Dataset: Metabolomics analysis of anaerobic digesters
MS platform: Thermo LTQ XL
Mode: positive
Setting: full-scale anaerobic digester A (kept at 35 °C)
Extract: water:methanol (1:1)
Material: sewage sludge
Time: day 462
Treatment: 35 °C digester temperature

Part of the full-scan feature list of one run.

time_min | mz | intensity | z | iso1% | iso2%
8.96 | 164.106 | 2.7e4 | - | - | -
8.96 | 126.022 | 1.5e4 | - | - | -
8.96 | 208.990 | 1.1e4 | - | - | -
8.96 | 151.096 | 8.6e3 | - | - | -
8.97 | 326.067 | 1.9e4 | - | - | -
8.97 | 463.302 | 1.2e4 | - | - | -
8.99 | 609.843 | 1.4e4 | - | - | -
8.99 | 643.406 | 1.4e4 | - | - | -
9.00 | 60.044 | 2.9e5 | - | - | -
9.00 | 199.180 | 1.0e4 | - | - | -
9.00 | 81.044 | 8.1e3 | - | - | -
9.02 | 81.987 | 3.1e4 | - | - | -
9.02 | 234.153 | 9.8e3 | - | - | -
9.03 | 182.031 | 8.6e3 | - | - | -
9.05 | 60.063 | 4.8e4 | - | - | -
9.05 | 167.963 | 1.4e4 | - | - | -
9.05 | 304.186 | 1.1e4 | - | - | -
9.06 | 233.149 | 1.4e5 | - | - | -
9.06 | 60.057 | 1.8e4 | - | - | -
9.06 | 631.857 | 1.7e4 | - | - | -
9.06 | 59.073 | 9.9e3 | - | - | -
9.08 | 120.966 | 8.4e4 | - | - | -
9.08 | 182.081 | 5.6e4 | - | - | -
9.08 | 268.103 | 2.3e4 | - | - | -
9.08 | 621.392 | 2.0e4 | - | - | -
9.08 | 455.347 | 1.9e4 | - | - | -
9.08 | 139.050 | 1.5e4 | - | - | -
9.08 | 221.095 | 1.2e4 | - | - | -
9.08 | 60.349 | 9.8e3 | - | - | -
9.08 | 294.929 | 9.1e3 | - | - | -
9.08 | 243.287 | 8.2e3 | - | - | -
9.08 | 398.002 | 8.2e3 | - | - | -
9.08 | 104.107 | 8.1e3 | - | - | -
9.09 | 117.113 | 6.3e4 | - | - | -
9.09 | 183.047 | 8.6e3 | - | - | -
9.11 | 286.106 | 2.6e4 | - | - | -
9.12 | 123.091 | 2.2e5 | - | - | -
9.12 | 204.141 | 2.1e4 | - | - | -
9.12 | 359.228 | 1.7e4 | - | - | -
9.12 | 162.148 | 1.5e4 | - | - | -
9.12 | 98.975 | 9.5e3 | - | - | -
9.14 | 59.062 | 1.8e4 | - | - | -
9.14 | 335.110 | 1.3e4 | - | - | -
9.14 | 275.110 | 1.2e4 | - | - | -
9.14 | 607.376 | 1.1e4 | - | - | -
9.14 | 218.943 | 8.9e3 | - | - | -
9.14 | 83.060 | 8.7e3 | - | - | -
9.14 | 286.097 | 8.6e3 | - | - | -
9.15 | 288.191 | 2.1e4 | - | - | -
9.15 | 278.955 | 1.8e4 | - | - | -
9.15 | 206.991 | 1.4e4 | - | - | -
9.15 | 262.981 | 1.3e4 | - | - | -
9.15 | 665.418 | 1.3e4 | - | - | -
9.15 | 370.295 | 1.0e4 | - | - | -
9.15 | 653.870 | 9.0e3 | - | - | -
9.17 | 181.028 | 1.5e5 | - | - | -
9.17 | 120.966 | 9.0e4 | - | - | -
9.17 | 180.978 | 4.8e4 | - | - | -
9.17 | 153.090 | 4.0e4 | - | - | -
9.17 | 268.097 | 3.7e4 | - | - | -
9.17 | 326.066 | 2.9e4 | - | - | -
9.17 | 158.012 | 2.8e4 | - | - | -
9.17 | 288.118 | 2.7e4 | - | - | -
9.17 | 297.991 | 2.3e4 | - | - | -
9.17 | 155.087 | 1.8e4 | - | - | -
9.17 | 179.035 | 8.9e3 | - | - | -
9.18 | 203.139 | 2.1e5 | - | - | -
9.18 | 192.141 | 8.3e4 | - | - | -
9.18 | 150.058 | 5.6e4 | - | - | -
9.18 | 218.033 | 3.8e4 | - | - | -
9.18 | 247.166 | 1.1e4 | - | - | -
9.18 | 77.071 | 9.2e3 | - | - | -
9.18 | 164.171 | 8.1e3 | - | - | -
9.20 | 117.113 | 5.1e4 | - | - | -
9.20 | 86.096 | 2.3e4 | - | - | -
9.20 | 319.136 | 1.8e4 | - | - | -
9.20 | 222.005 | 1.6e4 | - | - | -
9.20 | 370.998 | 9.2e3 | - | - | -
9.20 | 206.046 | 8.8e3 | - | - | -
9.20 | 146.164 | 8.2e3 | - | - | -
9.21 | 60.044 | 3.1e5 | - | - | -
9.21 | 523.302 | 8.1e3 | - | - | -
9.23 | 136.940 | 1.2e5 | - | - | -
9.23 | 165.109 | 8.7e4 | - | - | -
9.23 | 345.213 | 9.9e3 | - | - | -
9.24 | 286.120 | 3.1e4 | - | - | -
9.24 | 223.107 | 1.1e4 | - | - | -
9.26 | 363.162 | 1.1e4 | - | - | -
9.26 | 502.373 | 8.3e3 | - | - | -
9.27 | 112.895 | 1.9e4 | - | - | -
9.27 | 379.136 | 1.9e4 | - | - | -
9.27 | 256.964 | 1.3e4 | - | - | -
9.27 | 629.390 | 1.1e4 | - | - | -
9.27 | 306.263 | 9.4e3 | - | - | -
9.29 | 60.044 | 3.0e5 | - | - | -
9.29 | 179.048 | 9.8e4 | - | - | -
9.29 | 290.171 | 1.7e4 | - | - | -
9.29 | 256.939 | 1.0e4 | - | - | -
9.30 | 338.967 | 1.2e4 | - | - | -
9.32 | 286.097 | 1.4e4 | - | - | -
9.32 | 286.130 | 1.1e4 | - | - | -
9.33 | 294.929 | 1.7e4 | - | - | -
9.35 | 170.128 | 8.2e4 | 1 | 10 | -
9.35 | 330.042 | 2.5e4 | - | - | -
9.35 | 309.098 | 2.4e4 | - | - | -
9.35 | 379.137 | 2.1e4 | - | - | -
9.35 | 246.145 | 1.7e4 | - | - | -
9.35 | 665.420 | 1.7e4 | - | - | -
9.35 | 98.975 | 1.1e4 | - | - | -
9.35 | 146.165 | 1.1e4 | - | - | -
9.35 | 208.990 | 8.5e3 | - | - | -
9.35 | 324.060 | 8.0e3 | - | - | -
9.36 | 287.036 | 9.4e4 | 1 | 8 | 10
9.36 | 118.086 | 7.4e4 | - | - | -
9.36 | 104.992 | 3.9e4 | - | - | -
9.36 | 384.082 | 3.0e4 | - | - | -
9.36 | 324.992 | 1.8e4 | - | - | -
9.36 | 240.999 | 1.5e4 | - | - | -
9.36 | 217.004 | 1.1e4 | - | - | -
9.36 | 399.260 | 9.1e3 | - | - | -
9.38 | 60.044 | 3.4e5 | - | - | -
9.38 | 304.063 | 2.7e4 | - | - | -
9.38 | 138.938 | 1.6e4 | - | - | -
9.39 | 140.001 | 1.7e5 | - | - | -
9.39 | 158.996 | 7.5e4 | - | - | -
9.39 | 326.067 | 3.8e4 | - | - | -
9.39 | 158.986 | 1.0e4 | - | - | -
9.39 | 391.284 | 9.0e3 | - | - | -
9.39 | 334.073 | 8.3e3 | - | - | -
9.39 | 286.137 | 7.8e3 | - | - | -
9.41 | 165.109 | 1.2e5 | - | - | -
9.42 | 96.921 | 1.7e4 | - | - | -
9.42 | 315.031 | 1.6e4 | - | - | -
9.42 | 423.163 | 1.3e4 | - | - | -
9.42 | 687.432 | 1.2e4 | - | - | -
9.42 | 320.181 | 1.1e4 | - | - | -
9.42 | 398.002 | 1.0e4 | - | - | -
9.44 | 164.106 | 4.0e4 | - | - | -
9.44 | 178.125 | 3.7e4 | - | - | -
9.44 | 146.094 | 2.1e4 | - | - | -
9.44 | 256.973 | 1.9e4 | - | - | -
9.44 | 223.074 | 1.9e4 | - | - | -
9.44 | 324.075 | 1.2e4 | - | - | -
9.44 | 354.941 | 8.7e3 | - | - | -
9.45 | 288.117 | 2.8e4 | - | - | -
9.45 | 189.123 | 2.4e4 | - | - | -
9.45 | 316.985 | 1.7e4 | - | - | -
9.45 | 479.276 | 1.2e4 | - | - | -
9.45 | 131.162 | 1.1e4 | - | - | -
9.45 | 309.018 | 1.0e4 | - | - | -
9.45 | 237.090 | 9.3e3 | - | - | -
9.45 | 167.964 | 8.8e3 | - | - | -
9.45 | 237.979 | 8.2e3 | - | - | -
9.47 | 136.940 | 1.6e5 | - | - | -
9.47 | 196.952 | 7.8e4 | - | - | -
9.47 | 219.017 | 7.0e4 | - | - | -
9.47 | 348.053 | 1.8e4 | - | - | -
9.47 | 163.968 | 1.4e4 | - | - | -
9.47 | 523.302 | 1.2e4 | - | - | -
9.47 | 104.107 | 1.1e4 | - | - | -
9.47 | 193.143 | 1.0e4 | - | - | -
9.47 | 411.322 | 8.7e3 | - | - | -
9.47 | 141.005 | 7.8e3 | - | - | -
9.48 | 123.091 | 1.8e5 | - | - | -
9.48 | 204.015 | 1.2e4 | - | - | -
9.48 | 382.028 | 1.2e4 | - | - | -
9.48 | 430.302 | 1.0e4 | - | - | -
9.49 | 74.096 | 1.4e5 | - | - | -
9.49 | 219.134 | 1.0e5 | - | - | -
9.49 | 325.073 | 5.7e4 | - | - | -
9.49 | 268.098 | 3.2e4 | - | - | -
9.49 | 274.176 | 2.1e4 | - | - | -
9.49 | 463.303 | 1.3e4 | - | - | -
9.49 | 346.051 | 7.9e3 | - | - | -
9.49 | 571.220 | 7.8e3 | - | - | -
9.51 | 326.067 | 4.8e4 | - | - | -
9.51 | 81.988 | 4.2e4 | - | - | -
9.51 | 201.026 | 3.5e4 | - | - | -
9.51 | 467.189 | 1.0e4 | - | - | -
9.51 | 177.142 | 7.9e3 | - | - | -
9.51 | 286.044 | 7.8e3 | - | - | -
9.52 | 326.068 | 5.1e4 | - | - | -
9.52 | 345.213 | 8.5e3 | - | - | -
9.52 | 122.964 | 7.8e3 | - | - | -
9.54 | 260.043 | 1.6e4 | - | - | -
9.54 | 419.276 | 1.3e4 | - | - | -
9.54 | 112.896 | 1.2e4 | - | - | -
9.54 | 306.264 | 9.5e3 | - | - | -
9.55 | 203.139 | 1.5e5 | - | - | -
9.55 | 145.108 | 2.2e4 | - | - | -
9.55 | 212.087 | 2.1e4 | - | - | -
9.55 | 324.062 | 1.3e4 | - | - | -
9.55 | 435.250 | 1.3e4 | - | - | -
9.55 | 117.113 | 1.1e4 | - | - | -
9.57 | 105.042 | 1.4e4 | - | - | -
9.58 | 222.152 | 1.3e4 | - | - | -
9.58 | 214.083 | 1.3e4 | - | - | -
9.58 | 98.975 | 1.1e4 | - | - | -
9.60 | 286.106 | 3.8e4 | - | - | -
9.60 | 268.095 | 1.7e4 | - | - | -
9.60 | 86.096 | 8.3e3 | - | - | -
9.61 | 260.160 | 3.3e4 | - | - | -
9.61 | 262.981 | 8.9e3 | - | - | -
9.63 | 165.109 | 1.7e5 | - | - | -
9.63 | 343.003 | 2.1e4 | - | - | -
9.63 | 221.095 | 1.4e4 | - | - | -
9.63 | 114.091 | 1.4e4 | - | - | -
9.64 | 60.044 | 3.5e5 | - | - | -
9.64 | 305.047 | 1.3e5 | - | - | -
9.64 | 322.073 | 7.6e4 | - | - | -
9.64 | 349.084 | 4.7e4 | - | - | -
9.64 | 370.014 | 3.1e4 | - | - | -
9.64 | 354.040 | 2.2e4 | - | - | -
9.64 | 80.993 | 1.4e4 | - | - | -
9.64 | 200.026 | 1.0e4 | - | - | -
9.64 | 243.287 | 9.1e3 | - | - | -
9.64 | 156.042 | 8.3e3 | - | - | -
9.64 | 96.921 | 8.2e3 | - | - | -
9.66 | 316.063 | 3.3e4 | - | - | -
9.66 | 307.043 | 1.1e4 | - | - | -
9.66 | 124.086 | 9.5e3 | - | - | -
9.66 | 131.162 | 9.1e3 | - | - | -
9.67 | 118.086 | 3.4e5 | - | - | -
9.67 | 166.106 | 1.2e5 | - | - | -
9.67 | 183.047 | 1.5e4 | - | - | -
9.67 | 164.080 | 1.3e4 | - | - | -
9.67 | 288.120 | 1.3e4 | - | - | -
9.69 | 309.099 | 3.1e4 | - | - | -
9.69 | 507.328 | 7.8e3 | - | - | -
9.69 | 411.322 | 7.7e3 | - | - | -
9.70 | 72.080 | 1.3e4 | - | - | -
9.70 | 316.985 | 1.0e4 | - | - | -
9.70 | 306.050 | 8.8e3 | - | - | -
9.72 | 310.092 | 1.8e4 | - | - | -
9.72 | 304.186 | 1.2e4 | - | - | -
9.73 | 256.973 | 1.8e4 | - | - | -
9.73 | 523.301 | 1.0e4 | - | - | -
9.75 | 308.095 | 3.6e5 | - | - | -
9.75 | 189.123 | 9.3e4 | - | - | -
9.75 | 286.107 | 3.6e4 | - | - | -
9.75 | 104.992 | 2.9e4 | - | - | -
9.75 | 164.103 | 2.1e4 | - | - | -
9.75 | 205.118 | 1.5e4 | - | - | -
9.75 | 60.063 | 1.2e4 | - | - | -
9.75 | 299.036 | 1.2e4 | - | - | -
9.75 | 83.060 | 1.0e4 | - | - | -
9.76 | 609.175 | 2.4e4 | - | - | -
9.76 | 553.207 | 1.4e4 | - | - | -
9.76 | 117.113 | 1.3e4 | - | - | -
9.78 | 224.070 | 5.9e4 | - | - | -
9.78 | 247.057 | 3.5e4 | - | - | -
9.78 | 197.059 | 3.3e4 | - | - | -
9.78 | 246.145 | 2.0e4 | - | - | -
9.78 | 105.042 | 1.0e4 | - | - | -
9.78 | 114.091 | 9.4e3 | - | - | -
9.79 | 165.109 | 2.9e5 | - | - | -
9.79 | 88.075 | 1.3e5 | - | - | -
9.79 | 268.097 | 4.2e4 | - | - | -
9.79 | 593.201 | 1.9e4 | - | - | -
9.79 | 150.094 | 1.6e4 | - | - | -
9.79 | 363.005 | 1.4e4 | - | - | -
9.79 | 289.109 | 1.2e4 | - | - | -
9.79 | 146.099 | 9.2e3 | - | - | -
9.81 | 263.178 | 9.9e4 | - | - | -
9.81 | 449.216 | 9.2e4 | - | - | -
9.81 | 281.189 | 7.8e4 | - | - | -
9.81 | 330.151 | 5.1e4 | - | - | -
9.81 | 378.979 | 1.7e4 | - | - | -
9.81 | 451.212 | 1.2e4 | - | - | -
9.81 | 401.036 | 1.0e4 | - | - | -
9.82 | 212.086 | 2.7e4 | - | - | -
9.82 | 146.094 | 1.6e4 | - | - | -
9.82 | 104.107 | 1.4e4 | - | - | -
9.82 | 222.112 | 1.4e4 | - | - | -
9.82 | 571.219 | 8.8e3 | - | - | -
9.84 | 286.125 | 2.2e4 | - | - | -
9.84 | 343.020 | 1.9e4 | - | - | -
9.84 | 327.045 | 1.6e4 | - | - | -
9.84 | 164.118 | 1.5e4 | - | - | -
9.84 | 164.121 | 1.4e4 | - | - | -
9.84 | 164.049 | 1.3e4 | - | - | -
9.85 | 286.107 | 5.9e4 | - | - | -
9.85 | 166.114 | 1.2e4 | - | - | -
9.85 | 151.096 | 1.2e4 | - | - | -
9.87 | 288.117 | 3.6e4 | - | - | -
9.87 | 414.321 | 2.0e4 | - | - | -
9.87 | 458.347 | 1.5e4 | - | - | -
9.87 | 199.180 | 9.9e3 | - | - | -
9.87 | 286.254 | 8.9e3 | - | - | -
9.88 | 320.086 | 9.9e4 | - | - | -
9.88 | 320.084 | 4.8e4 | - | - | -
9.88 | 303.143 | 1.2e4 | - | - | -
9.88 | 274.274 | 9.8e3 | - | - | -
9.90 | 286.105 | 3.5e4 | - | - | -
9.90 | 77.071 | 1.2e4 | - | - | -
9.91 | 361.121 | 1.4e4 | - | - | -
9.93 | 605.127 | 3.4e5 | 1 | 15 | 16
9.93 | 307.059 | 2.5e4 | - | - | -
9.94 | 289.112 | 1.7e4 | - | - | -
9.94 | 324.085 | 1.3e4 | - | - | -
9.94 | 451.064 | 9.8e3 | - | - | -
9.96 | 303.085 | 7.8e4 | - | - | -
9.96 | 320.113 | 3.2e4 | - | - | -
9.96 | 303.096 | 3.0e4 | - | - | -
9.96 | 320.072 | 2.1e4 | - | - | -
9.96 | 622.656 | 1.5e4 | - | - | -
9.97 | 303.047 | 3.6e4 | - | - | -
9.97 | 630.666 | 3.6e4 | - | - | -
9.97 | 303.102 | 2.8e4 | - | - | -
9.98 | 303.074 | 2.0e5 | - | - | -
9.98 | 362.105 | 1.3e4 | - | - | -
9.98 | 270.100 | 1.0e4 | - | - | -
10.00 | 320.104 | 6.6e4 | - | - | -
10.00 | 625.154 | 1.3e4 | - | - | -
10.01 | 321.090 | 3.9e4 | - | - | -
10.01 | 643.084 | 1.8e4 | - | - | -
10.01 | 144.101 | 1.7e4 | - | - | -
10.01 | 151.096 | 1.4e4 | - | - | -
10.01 | 175.107 | 1.2e4 | - | - | -
10.01 | 115.086 | 1.1e4 | - | - | -
10.01 | 371.298 | 8.6e3 | - | - | -
10.03 | 164.105 | 4.3e4 | - | - | -
10.03 | 305.076 | 2.4e4 | - | - | -
10.03 | 320.078 | 2.3e4 | - | - | -
10.03 | 302.991 | 2.2e4 | - | - | -
10.03 | 303.144 | 2.2e4 | - | - | -
10.03 | 303.020 | 1.8e4 | - | - | -
10.03 | 303.115 | 1.5e4 | - | - | -
10.03 | 458.347 | 1.3e4 | - | - | -
10.03 | 301.847 | 9.0e3 | - | - | -
10.04 | 303.054 | 4.8e4 | - | - | -
10.04 | 286.097 | 2.2e4 | - | - | -
10.04 | 304.078 | 1.8e4 | - | - | -
10.06 | 303.052 | 6.6e4 | - | - | -
10.06 | 289.113 | 2.0e4 | - | - | -
10.06 | 114.091 | 1.4e4 | - | - | -
10.07 | 320.114 | 2.0e4 | - | - | -
10.07 | 320.012 | 1.1e4 | - | - | -
10.09 | 268.103 | 8.9e4 | - | - | -
10.09 | 119.089 | 2.1e4 | - | - | -
10.09 | 382.041 | 2.0e4 | - | - | -
10.09 | 150.094 | 1.8e4 | - | - | -
10.10 | 165.109 | 2.0e5 | - | - | -
10.10 | 345.166 | 2.0e4 | - | - | -
10.10 | 502.373 | 1.1e4 | - | - | -
10.12 | 268.097 | 4.8e4 | - | - | -
10.12 | 370.295 | 2.5e4 | - | - | -
10.12 | 222.112 | 1.4e4 | - | - | -
10.12 | 270.094 | 1.2e4 | - | - | -
10.13 | 79.989 | 2.2e5 | - | - | -
10.13 | 229.154 | 2.5e4 | - | - | -
10.13 | 302.992 | 1.9e4 | - | - | -
10.13 | 553.209 | 1.9e4 | - | - | -
10.13 | 401.035 | 1.3e4 | - | - | -
10.13 | 193.143 | 1.1e4 | - | - | -
10.13 | 303.031 | 1.0e4 | - | - | -
10.15 | 60.044 | 3.5e5 | - | - | -
10.15 | 269.101 | 1.5e4 | - | - | -
10.16 | 64.015 | 1.4e5 | - | - | -
10.16 | 164.105 | 5.2e4 | - | - | -
10.16 | 207.159 | 1.2e4 | - | - | -
10.16 | 195.122 | 1.1e4 | - | - | -
10.18 | 286.107 | 6.0e4 | - | - | -
10.18 | 286.119 | 5.8e4 | - | - | -
10.18 | 325.072 | 2.7e4 | - | - | -
10.19 | 288.110 | 2.8e5 | - | - | -
10.19 | 571.219 | 1.7e4 | - | - | -
10.19 | 260.160 | 1.5e4 | - | - | -
10.19 | 286.183 | 1.2e4 | - | - | -
10.21 | 165.109 | 2.8e5 | 1 | 5 | -
10.21 | 343.023 | 1.5e4 | - | - | -
10.21 | 571.166 | 1.4e4 | - | - | -
10.21 | 266.157 | 1.2e4 | - | - | -
10.21 | 69.044 | 8.4e3 | - | - | -
10.22 | 101.071 | 4.4e4 | - | - | -
10.22 | 287.121 | 1.6e4 | - | - | -
10.22 | 83.060 | 9.4e3 | - | - | -
10.22 | 177.142 | 8.6e3 | - | - | -
10.24 | 166.106 | 2.1e5 | - | - | -
10.24 | 268.098 | 3.5e4 | - | - | -
10.24 | 288.117 | 3.4e4 | - | - | -
10.24 | 226.122 | 2.0e4 | - | - | -
10.24 | 222.113 | 7.9e3 | - | - | -
10.25 | 60.044 | 3.4e5 | - | - | -
10.25 | 341.024 | 3.1e5 | 1 | 8 | -
10.25 | 277.052 | 5.3e4 | - | - | -
10.25 | 401.177 | 3.1e4 | - | - | -
10.25 | 286.129 | 2.0e4 | - | - | -
10.25 | 131.162 | 1.1e4 | - | - | -
10.25 | 104.107 | 1.1e4 | - | - | -
10.25 | 77.004 | 9.2e3 | - | - | -
10.25 | 435.251 | 8.2e3 | - | - | -
10.26 | 64.015 | 3.1e5 | - | - | -
10.26 | 449.216 | 1.4e5 | 1 | 16 | 10
10.26 | 116.070 | 1.0e5 | - | - | -
10.26 | 326.065 | 3.4e4 | - | - | -
10.26 | 219.017 | 3.3e4 | - | - | -
10.26 | 158.012 | 1.7e4 | - | - | -
10.26 | 124.095 | 8.3e3 | - | - | -
10.28 | 281.189 | 4.6e4 | - | - | -
